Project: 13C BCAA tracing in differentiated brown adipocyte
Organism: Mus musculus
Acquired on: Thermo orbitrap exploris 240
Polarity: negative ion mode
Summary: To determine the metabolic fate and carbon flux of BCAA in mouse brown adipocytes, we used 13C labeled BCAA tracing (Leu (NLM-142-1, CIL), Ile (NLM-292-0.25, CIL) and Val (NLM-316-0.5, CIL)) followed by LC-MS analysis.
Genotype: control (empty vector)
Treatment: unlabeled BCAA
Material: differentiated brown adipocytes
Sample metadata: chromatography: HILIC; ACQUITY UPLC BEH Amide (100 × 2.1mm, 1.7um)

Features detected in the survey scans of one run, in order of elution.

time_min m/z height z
8.44 338.9049 1.1e5 -
8.44 174.9374 1.0e5 -
8.44 358.8791 8.0e4 -
8.45 216.9991 1.2e5 -
8.45 191.0106 1.0e5 -
8.45 498.9563 7.8e4 -
8.47 96.9601 4.9e5 -
8.47 479.9616 3.6e5 -
8.47 497.9722 3.0e5 -
8.47 481.9772 2.7e5 -
8.47 480.9458 1.5e5 -
8.47 495.9566 1.4e5 -
8.47 270.9255 1.4e5 -
8.47 450.9479 1.0e5 -
8.47 415.0174 9.5e4 -
8.48 252.9244 3.4e5 -
8.48 314.9655 2.4e5 1
8.48 312.8912 9.7e4 -
8.48 254.9134 9.3e4 -
8.48 519.9543 8.5e4 -
8.50 112.9856 9.6e5 -
8.50 195.9058 5.8e5 -
8.50 323.9894 1.9e5 -
8.50 346.9336 1.8e5 -
8.50 179.0381 1.7e5 -
8.50 537.9785 1.2e5 -
8.50 328.9237 9.9e4 -
8.51 174.9469 5.1e5 -
8.51 119.0350 3.8e5 -
8.51 176.9359 3.1e5 -
8.51 388.9067 2.3e5 1
8.51 196.8948 1.6e5 -
8.51 374.8742 1.1e5 -
8.51 274.8724 9.8e4 -
8.51 432.9691 9.0e4 -
8.52 372.9703 1.1e6 1
8.52 336.8900 1.8e5 -
8.52 330.9019 1.6e5 1
8.52 322.9577 1.2e5 -
8.52 267.4778 1.0e5 -
8.52 535.9627 9.1e4 -
8.52 353.9994 8.1e4 -
8.52 358.8713 7.9e4 -
8.54 141.0170 1.2e6 -
8.54 111.0088 1.0e6 -
8.54 191.0152 3.1e5 -
8.54 371.9740 2.6e5 -
8.54 338.9883 1.9e5 1
8.54 234.9138 1.6e5 -
8.54 143.9156 8.2e4 -
8.56 348.9116 8.9e4 -
8.58 132.0303 1.0e5 -
8.58 262.9532 8.4e4 -
8.59 195.9058 7.6e5 1
8.59 192.9114 2.4e5 -
8.59 273.8832 2.2e5 1
8.61 272.8833 1.0e6 -
8.61 270.0032 1.6e5 1
8.62 254.8820 1.5e5 -
8.62 196.9047 8.3e4 -
8.63 101.0244 3.1e5 1
8.63 252.8842 1.4e5 -
8.63 256.9024 9.2e4 -
8.65 196.9943 2.0e5 -
8.65 196.9027 1.0e5 -
8.66 116.9286 5.4e5 -
8.69 73.0295 2.6e5 1
8.70 293.0634 1.5e5 -
8.70 328.0276 9.2e4 -
8.72 255.1076 1.1e6 1
8.72 154.9474 5.8e5 -
8.72 232.9247 5.6e5 -
8.72 154.0622 5.0e5 1
8.72 369.1976 3.8e5 1
8.72 119.0350 3.7e5 -
8.72 337.1108 3.0e5 1
8.72 347.2156 2.2e5 -
8.72 131.0826 1.7e5 -
8.72 271.0815 1.4e5 -
8.72 451.2011 1.2e5 -
8.72 419.1135 9.9e4 -
8.72 521.3279 9.0e4 -
8.72 258.0820 8.7e4 -
8.76 116.9286 5.4e5 -
8.78 145.0982 1.0e6 1
8.78 88.0404 2.0e5 -
8.80 146.9660 1.8e5 -
8.80 341.1913 9.4e4 -
8.80 89.0255 7.9e4 -
8.81 227.1014 5.3e5 1
8.81 173.9575 4.6e5 -
8.81 309.1047 2.0e5 1
8.81 313.1859 1.4e5 -
8.81 397.0405 1.3e5 -
8.81 320.0624 1.1e5 1
8.81 265.0572 1.0e5 -
8.87 278.0006 5.7e5 -
8.88 232.9791 8.1e5 -
8.91 73.0295 2.6e5 -
8.92 173.9574 5.1e5 -
8.92 304.1880 1.0e5 -
8.94 355.9774 1.5e5 -
8.94 323.1462 1.2e5 -
8.95 232.9791 8.7e5 -
8.96 195.9058 5.6e5 -
8.98 116.9286 5.9e5 -
8.99 75.0087 2.1e5 -
9.00 166.9837 3.3e5 -
9.02 173.9574 5.0e5 -
9.06 232.9791 8.7e5 -
9.06 126.9051 1.5e5 -
9.07 166.9837 3.3e5 -
9.07 96.9696 2.1e5 -
9.10 195.9058 5.9e5 -
9.10 246.9812 1.0e5 -
9.11 295.9205 1.1e5 -
9.17 154.9474 6.7e5 -
9.21 166.9837 3.7e5 -
9.21 179.0381 2.2e5 -
9.22 173.9575 5.5e5 -
9.22 223.0200 2.5e5 -
9.25 195.9058 6.5e5 -
9.28 101.0244 2.0e5 -
9.33 119.0350 4.2e5 -
9.33 263.0126 8.6e4 -
9.36 166.9837 3.4e5 -
9.37 173.9574 5.8e5 -
9.39 179.0381 2.4e5 -
9.44 116.9286 5.5e5 -
9.46 195.9058 6.9e5 -
9.47 154.9474 7.4e5 -
9.47 236.9531 4.5e5 1
9.47 274.8803 8.6e4 -
9.50 173.9574 6.2e5 1
9.50 126.9051 1.6e5 -
9.52 112.9856 1.0e6 -
9.52 166.9837 3.9e5 -
9.55 173.9575 6.3e5 -
9.55 179.0381 2.4e5 -
9.58 195.9058 6.6e5 -
9.58 288.9091 1.9e5 -
9.59 305.0233 1.3e5 -
9.61 116.9286 5.5e5 -
9.61 123.9021 1.0e5 -
9.62 121.0295 1.6e5 -
9.63 350.8600 2.0e5 -
9.63 101.0244 1.9e5 -
9.63 234.9215 1.2e5 -
9.63 129.0558 1.0e5 -
9.63 234.9759 9.7e4 -
9.65 73.0295 2.7e5 -
9.65 114.9363 9.9e4 -
9.65 381.0089 8.7e4 -
9.66 154.9474 7.6e5 -
9.66 166.9837 3.8e5 -
9.66 165.0193 1.3e5 -
9.69 256.9613 9.5e4 -
9.69 304.9280 7.8e4 -
9.72 314.9308 2.8e5 -
9.73 391.9079 2.9e5 -
9.74 232.9791 1.2e6 -
9.74 116.9286 5.0e5 -
9.76 173.9574 6.7e5 -
9.76 75.0088 2.0e5 -
9.76 184.0285 8.1e4 -
9.77 683.2679 1.9e5 1
9.77 233.9243 1.9e5 -
9.80 232.9247 1.2e6 -
9.80 247.9900 2.0e5 -
9.80 315.9280 1.8e5 -
9.80 96.9696 1.5e5 -
9.80 155.9469 9.6e4 -
9.80 325.9675 7.8e4 -
9.81 299.0063 1.6e5 -
9.81 233.9787 1.3e5 -
9.83 119.0350 4.0e5 -
9.83 166.9837 3.9e5 1
9.83 227.0050 2.6e5 -
9.84 292.9460 1.9e5 -
9.84 237.9503 1.7e5 -
9.84 244.9611 8.6e4 -
9.85 174.9547 4.4e5 -
9.87 173.9575 6.4e5 -
9.87 293.1760 1.5e5 -
9.87 171.1027 8.0e4 -
9.89 73.0295 2.7e5 -
9.89 364.8888 8.9e4 1
9.91 126.9051 1.7e5 -
9.91 336.9644 1.1e5 -
9.92 195.9058 6.0e5 -
9.92 196.9943 5.4e5 -
9.92 310.9022 5.2e5 -
9.92 286.9121 4.7e5 -
9.92 311.9018 1.1e5 -
9.94 154.9474 7.4e5 -
9.94 292.8916 2.3e5 -
9.94 332.8596 8.4e4 -
9.95 119.0350 4.0e5 -
9.95 174.9550 3.7e5 -
9.95 235.1816 2.5e5 1
